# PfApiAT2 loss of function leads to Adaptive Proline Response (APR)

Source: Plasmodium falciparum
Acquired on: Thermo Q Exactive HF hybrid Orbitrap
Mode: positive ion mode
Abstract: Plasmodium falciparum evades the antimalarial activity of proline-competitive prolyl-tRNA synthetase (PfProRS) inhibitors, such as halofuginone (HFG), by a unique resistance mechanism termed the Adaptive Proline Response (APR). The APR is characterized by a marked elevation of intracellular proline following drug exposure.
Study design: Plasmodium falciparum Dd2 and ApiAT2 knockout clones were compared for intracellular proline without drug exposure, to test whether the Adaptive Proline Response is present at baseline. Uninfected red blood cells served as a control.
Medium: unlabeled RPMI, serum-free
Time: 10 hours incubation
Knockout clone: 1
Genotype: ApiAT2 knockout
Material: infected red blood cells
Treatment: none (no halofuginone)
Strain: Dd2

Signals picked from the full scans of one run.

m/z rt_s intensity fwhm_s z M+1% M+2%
214.089 23 7.7e7 1 1 10 4
158.026 23 1.2e7 1 1 6 4
74.096 23 7.6e7 3 1 6 -
102.128 23 1.3e7 1 1 10 -
74.096 23 9.4e7 2 1 5 -
102.128 23 1.9e7 4 1 0 -
74.096 25 6.1e7 3 - - -
102.128 26 1.3e7 5 1 7 -
74.096 28 5.5e7 4 - - -
74.096 31 4.1e7 1 - - -
74.096 32 3.7e7 1 - - -
124.087 32 3.9e6 7 - - -
74.096 33 3.7e7 1 - - -
74.096 34 3.8e7 4 - - -
102.128 35 7.6e6 5 - - -
74.096 35 3.3e7 1 - - -
74.096 36 3.0e7 1 - - -
74.096 38 2.9e7 2 - - -
102.128 40 6.4e6 4 - - -
74.096 41 2.5e7 1 - - -
74.096 41 2.7e7 4 - - -
124.087 43 4.4e6 11 - - -
74.096 45 2.6e7 4 - - -
124.087 45 4.6e6 2 - - -
102.128 46 4.6e6 1 - - -
124.087 46 4.3e6 1 - - -
102.128 47 4.5e6 2 - - -
124.087 48 4.7e6 3 - - -
74.096 51 1.6e7 1 - - -
74.096 52 1.6e7 2 - - -
74.096 54 1.6e7 4 - - -
124.087 55 4.4e6 2 - - -
124.087 58 4.6e6 2 - - -
124.087 61 4.6e6 2 - - -
124.087 65 4.7e6 5 - - -
215.978 70 2.7e7 8 1 7 1
430.949 70 5.1e6 7 1 15 16
124.087 70 4.9e6 8 - - -
74.096 73 4.7e6 3 - - -
74.096 76 5.4e6 8 1 5 -
124.087 78 4.7e6 4 - - -
124.087 79 4.8e6 3 - - -
74.096 82 4.8e6 1 - - -
124.087 82 4.5e6 1 - - -
186.221 83 6.1e6 84 1 13 -
74.096 85 4.1e6 4 - - -
124.087 88 4.8e6 2 - - -
660.555 98 1.6e7 5 1 46 -
640.586 98 1.1e7 5 1 42 9
662.570 98 8.9e6 5 1 47 -
341.304 98 7.4e6 5 1 24 3
686.570 98 6.2e6 5 1 50 -
688.585 98 4.5e6 4 1 48 15
638.570 99 3.6e7 5 1 41 -
339.288 99 3.1e7 5 1 22 2
612.555 99 2.1e7 5 1 41 10
658.539 99 7.5e6 5 1 47 -
603.534 99 5.2e6 5 - - -
643.527 99 3.8e6 5 1 49 -
636.555 99 2.6e7 5 1 42 -
313.273 99 1.4e7 5 1 20 3
610.539 99 1.2e7 4 1 37 -
577.518 99 5.7e6 5 1 41 11
617.511 99 3.9e6 7 1 40 -
634.539 99 1.7e7 5 1 45 -
632.524 99 6.0e6 4 1 44 -
337.273 99 5.3e6 5 1 25 -
637.304 100 1.9e7 5 1 37 8
654.331 100 1.4e7 5 1 35 9
391.283 103 5.9e6 4 1 26 4
383.330 103 1.3e7 3 1 28 4
163.075 105 7.2e6 3 1 10 -
447.382 107 9.4e6 4 1 31 5
385.346 108 5.0e6 3 1 30 -
369.351 109 1.3e8 2 1 30 4
339.288 109 2.4e7 3 1 23 2
612.555 109 1.9e7 3 1 41 9
638.570 109 1.7e7 4 1 43 -
313.273 109 1.4e7 3 1 22 -
610.539 109 6.7e6 4 1 42 -
640.586 109 6.5e6 3 1 48 12
577.518 109 6.3e6 3 1 42 8
453.260 109 5.5e6 4 1 30 -
448.305 109 5.1e6 4 1 26 -
341.304 109 5.1e6 3 1 21 3
462.202 109 4.1e6 4 1 25 -
617.511 109 4.0e6 5 1 42 -
648.628 111 1.2e7 3 1 46 12
630.617 111 9.6e6 3 1 45 10
646.612 112 1.1e7 3 1 47 -
124.087 112 4.5e6 14 - - -
628.602 112 7.9e6 3 1 44 -
267.171 112 5.6e6 3 1 12 -
401.341 113 1.3e7 3 1 28 4
641.259 114 4.9e6 4 1 39 8
538.519 115 4.6e6 3 1 35 -
460.268 115 1.4e7 2 1 29 -
520.508 115 4.5e6 3 1 42 8
136.021 115 4.0e6 1 - - -
415.211 116 1.9e8 3 1 27 4
432.237 116 5.0e7 3 1 26 4
437.192 116 2.7e7 3 1 26 4
119.086 116 2.3e7 3 1 9 -
281.138 116 1.0e7 3 1 13 2
135.080 116 5.6e6 3 1 10 -
124.087 117 4.2e6 2 - - -
338.341 117 2.2e8 3 1 24 3
675.674 117 1.1e7 3 1 51 11
136.021 117 1.1e7 2 1 9 5
228.195 118 1.1e7 3 1 13 1
244.190 118 7.7e6 3 1 13 -
226.180 118 1.0e7 3 1 13 1
124.087 119 4.5e6 3 - - -
354.336 121 4.5e6 3 1 23 -
429.190 121 4.2e6 2 1 26 -
352.320 121 1.2e7 2 1 23 2
225.196 122 5.1e6 2 1 14 -
158.154 122 1.7e7 2 1 10 -
124.087 122 4.5e6 3 - - -
255.112 122 4.3e6 2 - - -
355.062 123 3.8e7 3 1 21 4
336.325 123 7.4e6 3 1 26 -
228.195 123 8.1e7 2 1 14 1
214.180 123 1.6e7 2 1 12 -
211.169 123 7.2e6 2 1 13 -
193.159 123 6.7e6 2 1 14 -
256.227 123 4.2e6 2 1 17 -
315.133 123 4.1e6 4 1 19 -
226.180 124 1.1e7 2 1 12 5
301.118 124 6.0e6 2 1 17 -
244.190 124 5.3e6 2 1 16 -
431.206 124 3.9e6 2 1 27 -
300.289 124 9.4e6 2 1 20 -
328.320 124 1.2e7 2 1 20 3
158.027 126 6.2e6 3 - - -
158.027 128 5.9e6 6 - - -
334.310 129 7.6e7 7 1 24 3
186.221 130 7.5e7 8 1 13 1
124.087 132 4.1e6 7 - - -
74.096 134 4.5e6 2 - - -
124.087 134 4.3e6 2 - - -
74.096 135 5.4e6 3 1 5 -
74.096 136 4.6e6 1 - - -
124.087 138 4.8e6 3 - - -
124.087 139 4.9e6 2 - - -
74.096 139 5.0e6 2 - - -
74.096 140 4.9e6 2 - - -
74.096 141 4.8e6 1 - - -
124.087 141 5.3e6 2 1 7 -
228.195 146 3.0e7 4 1 15 1
214.180 146 8.1e6 3 1 13 1
226.180 147 4.3e6 3 1 14 -
124.087 149 4.8e6 4 - - -
616.175 154 7.0e6 9 1 39 9
124.087 158 4.8e6 8 - - -
124.087 162 4.9e6 5 - - -
124.087 167 4.7e6 7 - - -
124.087 174 3.9e6 9 - - -
616.175 175 9.5e7 22 1 40 9
669.178 175 3.3e7 25 1 40 33
652.152 175 1.0e7 25 1 37 32
614.180 175 5.9e6 22 1 41 -
124.087 198 5.4e6 23 - - -
114.092 211 2.8e7 6 1 7 -
80.049 217 5.5e6 2 - - -
80.049 217 6.8e6 1 - - -
80.049 218 8.0e6 1 - - -
158.027 219 4.1e6 52 - - -
80.049 220 1.1e7 2 - - -
80.049 220 1.2e7 2 - - -
678.175 223 3.8e6 14 1 40 10
80.049 223 1.3e7 2 1 6 -
80.049 226 1.1e7 3 - - -
80.049 227 8.8e6 1 - - -
124.087 228 3.9e6 6 - - -
123.055 230 6.0e6 13 1 6 -
124.087 235 4.0e6 13 - - -
664.196 237 6.8e6 8 1 39 9
130.159 240 3.9e6 2 - - -
158.027 241 4.3e6 21 - - -
130.159 243 4.7e6 3 - - -
130.159 247 5.0e6 3 - - -
130.159 250 5.9e6 2 - - -
616.175 252 9.1e6 19 1 42 9
130.159 253 6.6e6 3 - - -
130.159 255 6.9e6 2 - - -
158.027 257 4.9e6 17 - - -
130.159 258 7.4e6 3 - - -
298.096 259 5.1e6 12 - - -
314.091 260 4.9e6 12 - - -
130.159 261 7.8e6 2 - - -
130.159 262 8.9e6 2 - - -
130.159 266 1.0e7 5 - - -
108.081 270 3.9e6 3 - - -
130.159 270 1.2e7 4 - - -
158.027 271 6.4e6 15 - - -
130.159 272 1.2e7 1 - - -
108.081 272 4.1e6 3 - - -
130.159 275 1.3e7 2 - - -
139.050 276 1.9e7 8 1 8 -
